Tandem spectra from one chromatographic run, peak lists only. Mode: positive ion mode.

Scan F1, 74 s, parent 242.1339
70.0308 -- 14
84.0120 -- 100
84.0477 -- 9
86.0641 -- 86
91.0223 -- 17
98.0292 -- 13
98.9448 -- 25
107.0199 -- 53
110.0424 -- 6
111.9987 -- 7
112.9624 -- 13
113.0799 -- 11
116.9568 -- 7
120.0525 -- 30
129.0398 -- 19
129.0746 -- 11
130.0365 -- 9
130.9753 -- 54
134.0705 -- 7
134.9696 -- 12
136.0494 -- 60
137.0431 -- 7
141.0757 -- 15
146.0302 -- 16
148.9868 -- 23
152.0818 -- 15
153.0776 -- 6
154.0490 -- 25
155.0572 -- 26
159.0209 -- 10
166.9996 -- 11
168.0258 -- 15
169.1100 -- 15
177.0337 -- 54
196.0444 -- 17
197.1087 -- 82

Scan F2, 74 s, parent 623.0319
125.9650 -- 4
247.9166 -- 4
269.9240 -- 5
274.9175 -- 4
287.9345 -- 5
289.9302 -- 9
290.9144 -- 4
291.9260 -- 4
311.9363 -- 4
329.9485 -- 5
331.9435 -- 14
333.9391 -- 5
349.9547 -- 4
351.9521 -- 11
352.9370 -- 3
353.9462 -- 6
373.9547 -- 5
393.9633 -- 25
395.9609 -- 5
413.9700 -- 18
415.9657 -- 16
455.9822 -- 21
457.9773 -- 7
475.9895 -- 25
477.9852 -- 39
478.9796 -- 3
540.0032 -- 100
541.0058 -- 10
558.0152 -- 35
623.0314 -- 78

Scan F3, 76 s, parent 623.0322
269.9236 -- 6
274.9181 -- 4
287.9351 -- 5
289.9311 -- 9
290.9147 -- 5
291.9274 -- 4
311.9357 -- 4
329.9487 -- 4
331.9430 -- 14
333.9377 -- 5
349.9550 -- 3
351.9510 -- 11
352.9349 -- 4
353.9455 -- 6
373.9562 -- 4
391.9675 -- 4
393.9631 -- 26
395.9600 -- 4
411.9743 -- 3
413.9701 -- 15
415.9661 -- 12
455.9822 -- 22
457.9782 -- 7
475.9893 -- 23
477.9851 -- 41
478.9826 -- 4
540.0037 -- 100
541.0051 -- 10
558.0141 -- 32
623.0312 -- 78

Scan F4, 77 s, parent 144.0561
65.0032 -- 7
77.0054 -- 10
89.0060 -- 5
90.0133 -- 8
91.0223 -- 41
103.0246 -- 7
113.0023 -- 6
115.0256 -- 97
116.0317 -- 15
117.0294 -- 66
118.0365 -- 19
126.0217 -- 7
127.0288 -- 22
128.0347 -- 9
129.0285 -- 16
142.0411 -- 25
144.0554 -- 100

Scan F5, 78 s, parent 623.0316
125.9643 -- 4
269.9230 -- 5
287.9358 -- 5
289.9309 -- 9
290.9144 -- 5
291.9263 -- 5
311.9368 -- 4
329.9472 -- 4
331.9439 -- 14
333.9401 -- 4
351.9507 -- 9
352.9362 -- 4
353.9468 -- 6
373.9562 -- 5
391.9672 -- 3
393.9630 -- 26
395.9597 -- 5
411.9764 -- 4
413.9704 -- 15
415.9663 -- 15
455.9815 -- 21
457.9787 -- 6
475.9889 -- 24
477.9853 -- 37
478.9832 -- 5
540.0040 -- 100
541.0073 -- 9
558.0151 -- 33
623.0319 -- 77

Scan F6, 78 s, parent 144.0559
77.0047 -- 15
89.0066 -- 11
91.0236 -- 28
102.0158 -- 10
113.0001 -- 11
115.0259 -- 88
116.0334 -- 11
117.0304 -- 70
118.0367 -- 14
126.0213 -- 7
127.0277 -- 22
128.0244 -- 23
129.0251 -- 7
142.0398 -- 30
144.0561 -- 100

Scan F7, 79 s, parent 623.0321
125.9643 -- 4
245.9213 -- 3
269.9225 -- 6
274.9178 -- 3
287.9343 -- 5
289.9302 -- 8
290.9154 -- 4
291.9265 -- 4
311.9355 -- 4
329.9470 -- 5
331.9436 -- 14
333.9390 -- 4
349.9561 -- 3
351.9505 -- 10
352.9335 -- 4
353.9467 -- 4
373.9556 -- 5
391.9684 -- 3
393.9631 -- 25
395.9598 -- 4
413.9704 -- 15
415.9651 -- 13
455.9825 -- 18
457.9782 -- 7
475.9894 -- 24
477.9848 -- 38
540.0037 -- 100
541.0054 -- 10
558.0142 -- 31
623.0310 -- 81

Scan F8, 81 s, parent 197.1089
70.0304 -- 54
72.0464 -- 13
98.0290 -- 13
98.9451 -- 6
100.0450 -- 13
107.0193 -- 9
111.9981 -- 7
124.0848 -- 36
124.9925 -- 5
126.0536 -- 4
132.9324 -- 5
137.0450 -- 6
141.1126 -- 8
150.9446 -- 6
153.0423 -- 20
154.0501 -- 100
155.0529 -- 5
169.1116 -- 22
180.0809 -- 8
197.1087 -- 24

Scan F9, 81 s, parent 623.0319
125.9648 -- 4
269.9235 -- 5
287.9351 -- 4
289.9304 -- 7
290.9148 -- 4
291.9262 -- 4
311.9363 -- 4
329.9478 -- 4
331.9436 -- 13
333.9390 -- 4
351.9503 -- 9
353.9464 -- 4
373.9549 -- 4
393.9627 -- 22
395.9585 -- 4
413.9706 -- 13
415.9654 -- 13
455.9828 -- 20
457.9786 -- 6
475.9897 -- 22
477.9844 -- 38
478.9840 -- 4
540.0035 -- 100
541.0073 -- 10
558.0149 -- 32
623.0323 -- 84

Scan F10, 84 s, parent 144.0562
77.0047 -- 17
89.0066 -- 6
90.0146 -- 14
91.0228 -- 38
103.0246 -- 16
113.0037 -- 12
115.0265 -- 83
116.0320 -- 25
117.0297 -- 43
118.0357 -- 7
127.0268 -- 22
128.0248 -- 24
129.0292 -- 12
142.0409 -- 20
144.0557 -- 100

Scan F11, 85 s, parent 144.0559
90.0147 -- 6
91.0232 -- 14
102.0162 -- 6
103.0237 -- 17
105.0146 -- 7
113.0031 -- 5
115.0263 -- 82
116.0306 -- 16
117.0303 -- 36
118.0350 -- 8
126.0123 -- 9
127.0271 -- 17
128.0245 -- 33
131.0222 -- 5
142.0371 -- 18
144.0555 -- 100

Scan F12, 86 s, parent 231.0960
118.0375 -- 6
124.9916 -- 3
130.0385 -- 21
134.9984 -- 4
143.0481 -- 49
144.0549 -- 12
146.0356 -- 12
154.0417 -- 13
156.0574 -- 13
157.0652 -- 13
158.0731 -- 100
159.0760 -- 7
167.0508 -- 7
168.0589 -- 40
169.0652 -- 4
172.0547 -- 3
188.0509 -- 4

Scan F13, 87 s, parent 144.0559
89.0065 -- 8
91.0216 -- 16
102.0172 -- 9
103.0249 -- 17
113.0027 -- 9
115.0258 -- 77
116.0315 -- 19
117.0309 -- 38
119.0229 -- 5
126.0151 -- 8
127.0270 -- 10
128.0230 -- 20
129.0296 -- 14
142.0430 -- 14
144.0554 -- 100

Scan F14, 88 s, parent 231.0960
117.0304 -- 4
118.0378 -- 6
130.0382 -- 23
143.0480 -- 57
144.0549 -- 14
146.0352 -- 11
154.0414 -- 12
156.0574 -- 13
157.0652 -- 12
158.0731 -- 100
159.0749 -- 6
167.0502 -- 8
168.0587 -- 33
169.0641 -- 7
170.0373 -- 3

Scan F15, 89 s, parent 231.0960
117.0407 -- 3
118.0373 -- 9
130.0390 -- 19
142.0393 -- 3
143.0482 -- 58
144.0552 -- 12
146.0362 -- 11
154.0410 -- 12
156.0573 -- 15
157.0646 -- 11
158.0733 -- 100
159.0764 -- 8
167.0501 -- 6
168.0585 -- 34
169.0650 -- 6
188.0514 -- 4
212.0174 -- 3

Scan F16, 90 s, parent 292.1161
70.0302 -- 6
84.0485 -- 11
85.0070 -- 3
91.0219 -- 6
98.0296 -- 3
98.9451 -- 4
103.0228 -- 3
107.0196 -- 5
110.0425 -- 8
112.0578 -- 3
115.0214 -- 3
118.0374 -- 11
119.0215 -- 9
120.0528 -- 4
129.0760 -- 6
130.0386 -- 11
130.9740 -- 8
132.0550 -- 14
136.0502 -- 43
143.0500 -- 6
144.0549 -- 24
146.0350 -- 79
147.0392 -- 6
148.9869 -- 6
154.0466 -- 3
156.0531 -- 4
158.0375 -- 4
158.0612 -- 4
159.0681 -- 27
170.0393 -- 10
177.0322 -- 7
183.0695 -- 4
188.0504 -- 100
189.0538 -- 13
205.0791 -- 5
261.1081 -- 6

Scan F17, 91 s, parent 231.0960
118.0374 -- 8
130.0388 -- 21
143.0479 -- 53
144.0552 -- 11
146.0347 -- 9
154.0415 -- 14
156.0573 -- 13
157.0648 -- 9
158.0044 -- 3
158.0729 -- 100
159.0761 -- 5
167.0513 -- 6
168.0584 -- 33
169.0634 -- 4
212.0196 -- 3

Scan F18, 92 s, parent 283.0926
70.0303 -- 9
84.0484 -- 7
86.0638 -- 5
91.0229 -- 3
98.9457 -- 14
100.9602 -- 4
110.0427 -- 14
112.9625 -- 10
115.0261 -- 3
115.0592 -- 5
116.9585 -- 9
120.0549 -- 6
129.0781 -- 5
130.0368 -- 4
130.9751 -- 100
131.9772 -- 4
136.0493 -- 4
148.9873 -- 65
155.0580 -- 3
167.0002 -- 31
169.1110 -- 4
183.1282 -- 5
191.0025 -- 32
192.0042 -- 4
197.1076 -- 5
209.0158 -- 17

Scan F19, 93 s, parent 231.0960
115.0257 -- 4
118.0368 -- 9
122.9958 -- 4
124.9924 -- 4
130.0387 -- 23
136.9936 -- 3
142.0414 -- 3
143.0483 -- 55
144.0542 -- 12
146.0352 -- 9
154.0416 -- 15
156.0570 -- 16
157.0645 -- 14
158.0032 -- 3
158.0733 -- 100
159.0766 -- 7
167.0511 -- 9
168.0589 -- 41
169.0643 -- 5
188.0492 -- 5
212.0198 -- 5

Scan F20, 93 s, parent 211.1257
70.0295 -- 71
82.9492 -- 10
83.9825 -- 7
86.0650 -- 12
91.0230 -- 9
92.9890 -- 26
98.0292 -- 51
98.9905 -- 8
102.9912 -- 7
104.9829 -- 7
110.0316 -- 9
111.9987 -- 31
112.9625 -- 12
114.0634 -- 29
116.9561 -- 7
121.0061 -- 10
122.9966 -- 31
127.0605 -- 13
130.9752 -- 17
134.9962 -- 14
138.1028 -- 100
139.1075 -- 8
148.9887 -- 12
153.0423 -- 16
154.0480 -- 88
155.0596 -- 13
155.1310 -- 19
167.0010 -- 12
167.0508 -- 10
168.0589 -- 42
169.1144 -- 6
183.1280 -- 31
194.1011 -- 10
197.1091 -- 11
209.1118 -- 9
211.1241 -- 53

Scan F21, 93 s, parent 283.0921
70.0302 -- 10
84.0489 -- 8
86.0639 -- 7
86.9420 -- 4
98.9444 -- 16
100.9402 -- 4
100.9612 -- 5
107.0228 -- 4
110.0431 -- 18
112.0571 -- 4
112.9625 -- 10
116.0410 -- 4
116.9596 -- 5
118.9720 -- 5
120.0542 -- 16
127.0599 -- 3
129.0750 -- 6
130.0406 -- 4
130.9751 -- 100
131.9780 -- 4
136.0503 -- 7
148.9887 -- 76
155.0582 -- 3
158.0674 -- 4
166.9996 -- 43
169.0822 -- 4
177.0319 -- 6
191.0024 -- 49
197.1109 -- 5
209.0137 -- 21

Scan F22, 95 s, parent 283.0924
70.0288 -- 4
84.0480 -- 7
86.0632 -- 6
86.9438 -- 3
98.0295 -- 4
98.9451 -- 10
100.9597 -- 3
110.0419 -- 13
112.9622 -- 15
115.0584 -- 4
116.9598 -- 8
118.9724 -- 5
120.0539 -- 8
122.0467 -- 3
125.0417 -- 4
129.0761 -- 9
130.9750 -- 100
131.0463 -- 3
132.0563 -- 4
134.9707 -- 5
143.0933 -- 6
148.9880 -- 59
166.0713 -- 4
167.0010 -- 41
169.0838 -- 3
191.0028 -- 47
192.0069 -- 5
197.1116 -- 6
209.0124 -- 18
235.1006 -- 4

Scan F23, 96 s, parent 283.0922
70.0302 -- 11
84.0492 -- 11
86.0625 -- 3
91.0216 -- 4
93.0128 -- 3
98.9448 -- 13
107.0189 -- 4
110.0424 -- 14
112.0577 -- 6
112.9631 -- 11
116.9560 -- 3
118.9726 -- 5
120.0531 -- 5
129.0745 -- 8
130.9753 -- 100
132.0593 -- 3
136.0523 -- 4
148.9882 -- 62
149.9927 -- 3
152.9773 -- 3
167.0004 -- 26
191.0019 -- 43
197.1068 -- 5
209.0138 -- 21

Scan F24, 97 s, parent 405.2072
70.0297 -- 10
84.0482 -- 28
86.0264 -- 6
86.0642 -- 9
110.0435 -- 5
115.0595 -- 5
120.0530 -- 25
121.0577 -- 5
127.0602 -- 5
129.0412 -- 4
129.0759 -- 100
130.0622 -- 5
130.0776 -- 8
130.9749 -- 5
136.0470 -- 7
139.0620 -- 5
143.0565 -- 6
153.0799 -- 3
155.0600 -- 7
158.0728 -- 4
164.9623 -- 8
166.0642 -- 4
167.0945 -- 4
171.0529 -- 7
181.0781 -- 3
188.0504 -- 5
195.0944 -- 6
197.1086 -- 28
198.1118 -- 4
206.9759 -- 4
211.1251 -- 33
222.1064 -- 9
231.0904 -- 4
240.1176 -- 17
241.1183 -- 5
258.1310 -- 5

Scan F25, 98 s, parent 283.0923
70.0311 -- 6
82.9475 -- 4
84.0486 -- 8
86.0643 -- 4
98.9457 -- 10
100.9599 -- 6
110.0421 -- 12
112.0594 -- 4
112.9616 -- 7
115.0597 -- 4
116.9577 -- 8
120.0525 -- 5
129.0750 -- 4
130.0366 -- 6
130.9751 -- 100
134.9686 -- 5
143.0925 -- 5
148.9880 -- 65
166.9998 -- 26
169.0949 -- 3
191.0022 -- 41
197.1097 -- 6
209.0147 -- 17

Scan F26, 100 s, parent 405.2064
70.0298 -- 3
84.0110 -- 4
84.0481 -- 22
86.0649 -- 5
110.0419 -- 4
120.0532 -- 19
127.0606 -- 3
129.0759 -- 100
130.0783 -- 6
133.0348 -- 3
136.0501 -- 7
147.0877 -- 3
155.0584 -- 4
166.0672 -- 4
169.1102 -- 4
195.0925 -- 3
197.1090 -- 22
198.1104 -- 4
206.9744 -- 5
211.1270 -- 25
222.1060 -- 8
231.0980 -- 4
240.1172 -- 14
258.1259 -- 6
261.1089 -- 4
304.1536 -- 5
333.0438 -- 4
405.2044 -- 5

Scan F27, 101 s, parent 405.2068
70.0306 -- 5
84.0126 -- 4
84.0482 -- 29
86.0275 -- 5
86.0636 -- 5
110.0434 -- 7
120.0531 -- 19
127.0592 -- 6
129.0758 -- 100
130.0595 -- 4
130.0778 -- 8
136.0503 -- 6
153.0777 -- 4
155.0591 -- 5
157.0712 -- 3
158.0721 -- 5
164.9632 -- 3
166.0650 -- 5
171.0513 -- 4
181.0781 -- 5
188.0516 -- 4
197.1095 -- 24
211.1259 -- 28
222.1070 -- 6
223.0901 -- 7
240.1176 -- 15
241.1210 -- 3
258.1299 -- 8
304.1539 -- 4
371.2169 -- 3
405.2097 -- 6

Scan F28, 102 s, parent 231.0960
118.0374 -- 7
125.0437 -- 9
130.0388 -- 23
143.0481 -- 65
144.0542 -- 12
146.0354 -- 11
154.0415 -- 17
156.0569 -- 16
157.0651 -- 14
158.0036 -- 3
158.0732 -- 100
159.0760 -- 8
167.0511 -- 7
168.0583 -- 39
169.0649 -- 7
188.0504 -- 4
212.0199 -- 3

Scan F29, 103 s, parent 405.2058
70.0300 -- 4
84.0120 -- 3
84.0485 -- 18
86.0645 -- 4
110.0417 -- 4
120.0529 -- 16
121.0547 -- 3
129.0755 -- 100
130.0598 -- 3
130.0790 -- 6
136.0487 -- 6
139.0612 -- 4
143.0559 -- 4
143.0928 -- 4
155.0568 -- 3
157.0750 -- 3
158.0728 -- 6
164.9613 -- 4
166.0666 -- 4
195.0935 -- 5
197.1091 -- 26
206.9769 -- 4
211.1254 -- 31
222.1049 -- 6
223.0893 -- 5
231.0979 -- 5
240.1176 -- 16
258.1311 -- 6
287.0634 -- 3
304.1595 -- 3
405.2073 -- 7

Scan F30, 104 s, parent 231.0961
117.0296 -- 4
118.0375 -- 8
125.0436 -- 11
130.0390 -- 20
143.0481 -- 54
144.0538 -- 13
146.0354 -- 10
154.0416 -- 13
155.0464 -- 3
156.0575 -- 12
157.0649 -- 10
158.0730 -- 100
159.0767 -- 5
167.0503 -- 6
168.0583 -- 35
169.0643 -- 5
181.0754 -- 6
212.0197 -- 3

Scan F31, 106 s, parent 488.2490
70.0306 -- 18
84.0480 -- 12
86.0641 -- 11
104.0234 -- 29
115.0581 -- 9
120.0537 -- 25
129.0755 -- 21
130.0240 -- 17
130.9734 -- 9
136.0502 -- 41
147.0524 -- 43
155.0578 -- 26
158.0728 -- 75
159.0720 -- 9
181.0760 -- 33
183.1275 -- 43
188.0507 -- 24
197.1070 -- 12
201.0857 -- 25
211.1265 -- 17
214.0673 -- 37
217.1165 -- 14
226.1005 -- 12
227.1223 -- 42
228.1241 -- 9
229.0825 -- 23
231.0960 -- 52
244.1135 -- 42
245.1140 -- 19
260.1459 -- 18
261.1093 -- 100
262.1097 -- 9
331.1069 -- 9
341.1694 -- 25
342.1745 -- 24
357.2025 -- 22

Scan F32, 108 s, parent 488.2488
70.0305 -- 25
84.0475 -- 14
104.0231 -- 18
107.0200 -- 10
110.0410 -- 11
120.0538 -- 25
129.0761 -- 18
130.0240 -- 17
130.9747 -- 22
136.0497 -- 38
147.0523 -- 46
148.9902 -- 10
155.0592 -- 24
158.0729 -- 62
171.0559 -- 11
181.0765 -- 29
183.1283 -- 59
188.0484 -- 19
201.0866 -- 21
211.1259 -- 24
214.0680 -- 28
217.1145 -- 16
227.1221 -- 59
228.1205 -- 10
229.0447 -- 10
229.0835 -- 29
231.0962 -- 38
244.1135 -- 52
245.1104 -- 19
260.1485 -- 18
261.1088 -- 100
262.1107 -- 17
313.0961 -- 10
341.1721 -- 27
342.1729 -- 34
357.2052 -- 28

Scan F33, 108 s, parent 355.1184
70.0300 -- 6
86.0275 -- 5
86.0637 -- 4
98.9444 -- 13
100.9599 -- 5
110.0415 -- 7
112.9634 -- 5
115.0584 -- 3
116.9570 -- 5
120.0520 -- 6
129.0754 -- 8
130.9752 -- 100
132.0547 -- 4
132.9784 -- 3
136.0497 -- 6
148.9876 -- 87
149.9911 -- 4
155.0572 -- 3
167.0004 -- 33
176.9871 -- 5
177.0333 -- 6
196.0412 -- 4
197.1089 -- 6
217.0555 -- 18
223.0319 -- 3
235.0692 -- 19
245.0622 -- 4
261.1082 -- 7
263.0656 -- 15
281.0761 -- 22
313.0958 -- 4
331.1096 -- 3
335.0767 -- 5
353.1433 -- 3

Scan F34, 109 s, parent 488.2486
70.0302 -- 28
86.0652 -- 7
104.0232 -- 19
107.0201 -- 9
120.0526 -- 32
129.0760 -- 18
130.0245 -- 15
130.9754 -- 13
136.0498 -- 36
143.0917 -- 8
147.0512 -- 45
148.9885 -- 9
155.0573 -- 15
158.0732 -- 37
159.0737 -- 8
171.0534 -- 10
181.0763 -- 20
183.1289 -- 42
201.0875 -- 8
211.1243 -- 19
214.0703 -- 16
217.1140 -- 13
227.1212 -- 38
228.1252 -- 8
229.0834 -- 24
231.0974 -- 22
233.1106 -- 9
244.1139 -- 34
245.1137 -- 11
260.1454 -- 10
261.1082 -- 100
262.1126 -- 14
341.1716 -- 22
342.1747 -- 27
357.2043 -- 14
488.2497 -- 11

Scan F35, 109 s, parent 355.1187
70.0303 -- 4
98.9449 -- 13
112.9631 -- 5
116.9573 -- 4
120.0540 -- 3
129.0760 -- 6
130.9752 -- 100
148.9883 -- 69
166.9994 -- 34
176.9828 -- 6
195.0012 -- 3
197.1093 -- 5
217.0576 -- 16
223.0284 -- 4
235.0680 -- 12
245.0563 -- 3
263.0648 -- 10
281.0770 -- 20
313.0981 -- 6
331.1053 -- 6

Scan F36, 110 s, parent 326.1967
70.0301 -- 49
84.0466 -- 18
86.0637 -- 23
98.0288 -- 13
98.9444 -- 6
107.0196 -- 27
110.0438 -- 24
112.0459 -- 8
113.0063 -- 7
116.0428 -- 6
120.0537 -- 17
126.0279 -- 7
129.0763 -- 21
130.9753 -- 20
136.0504 -- 47
137.0500 -- 6
138.0804 -- 8
141.0776 -- 8
148.9901 -- 15
166.0727 -- 7
167.0013 -- 5
175.0985 -- 7
181.0802 -- 17
182.0729 -- 6
183.1294 -- 38
189.0637 -- 8
195.0942 -- 6
197.1120 -- 11
199.1292 -- 8
211.1237 -- 11
227.1228 -- 7
229.1360 -- 100
230.1431 -- 12
234.0905 -- 6
324.1895 -- 7
326.1938 -- 11

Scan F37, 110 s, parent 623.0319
125.9646 -- 5
269.9240 -- 5
287.9348 -- 5
289.9306 -- 8
290.9145 -- 4
291.9259 -- 5
309.9408 -- 3
311.9357 -- 4
329.9483 -- 5
331.9437 -- 13
333.9398 -- 4
351.9501 -- 10
352.9360 -- 3
353.9473 -- 5
373.9572 -- 5
391.9685 -- 4
393.9633 -- 25
395.9595 -- 5
413.9703 -- 15
415.9664 -- 15
455.9823 -- 20
457.9785 -- 7
475.9894 -- 22
477.9848 -- 37
478.9820 -- 4
540.0036 -- 100
541.0056 -- 9
558.0148 -- 31
559.0179 -- 4
623.0311 -- 77

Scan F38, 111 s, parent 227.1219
68.0147 -- 13
70.0302 -- 11
72.0104 -- 9
84.0120 -- 12
86.0274 -- 91
86.0647 -- 14
98.9443 -- 8
114.0274 -- 37
114.0628 -- 46
115.0266 -- 8
122.9949 -- 9
124.0846 -- 8
124.9925 -- 14
125.0443 -- 85
126.0256 -- 9
130.0377 -- 18
130.9750 -- 8
134.9979 -- 10
136.0858 -- 46
143.0490 -- 49
144.0567 -- 7
146.0346 -- 9
148.9887 -- 10
153.0789 -- 35
153.1147 -- 20
154.0979 -- 11
156.0572 -- 16
158.0038 -- 12
158.0737 -- 57
168.0584 -- 22
169.0397 -- 8
170.0455 -- 35
181.0762 -- 42
199.1244 -- 33
212.0197 -- 10
227.1217 -- 100

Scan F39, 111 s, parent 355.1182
84.0488 -- 3
86.0638 -- 4
98.9451 -- 5
112.9632 -- 7
115.0589 -- 4
129.0753 -- 6
130.9754 -- 100
131.9792 -- 3
134.9699 -- 4
148.9881 -- 77
149.9901 -- 4
156.0565 -- 4
167.0000 -- 32
168.0051 -- 4
176.9856 -- 8
197.1115 -- 3
217.0562 -- 16
235.0693 -- 15
245.0545 -- 6
263.0644 -- 9
281.0777 -- 20

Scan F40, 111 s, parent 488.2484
70.0304 -- 40
86.0273 -- 16
86.0642 -- 34
104.0232 -- 41
115.0586 -- 18
120.0530 -- 30
129.0751 -- 28
130.0235 -- 38
130.9748 -- 23
136.0494 -- 51
147.0509 -- 75
148.9880 -- 28
155.0562 -- 21
158.0740 -- 19
167.0007 -- 16
171.0542 -- 16
181.0760 -- 27
183.1288 -- 100
187.0889 -- 16
188.0504 -- 14
201.0877 -- 27
211.1252 -- 28
217.1159 -- 49
227.0874 -- 15
227.1221 -- 38
229.0822 -- 34
231.0936 -- 17
244.1137 -- 75
245.1133 -- 47
260.1448 -- 35
261.1075 -- 85
341.1722 -- 53
342.1752 -- 38
357.2027 -- 35
358.2067 -- 19
488.2475 -- 17

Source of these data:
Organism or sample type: Propionibacterium sp.
Instrument: impact HD
Preparation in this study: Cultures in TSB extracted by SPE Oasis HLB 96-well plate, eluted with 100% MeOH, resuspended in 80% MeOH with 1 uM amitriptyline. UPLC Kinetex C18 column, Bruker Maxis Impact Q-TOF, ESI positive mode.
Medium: TSB
Setting: human skin isolate
Material: culture extract of skin isolate
Extract: SPE HLB, 100% MeOH elution
Data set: Human Skin Microbiome Isolates
Keywords: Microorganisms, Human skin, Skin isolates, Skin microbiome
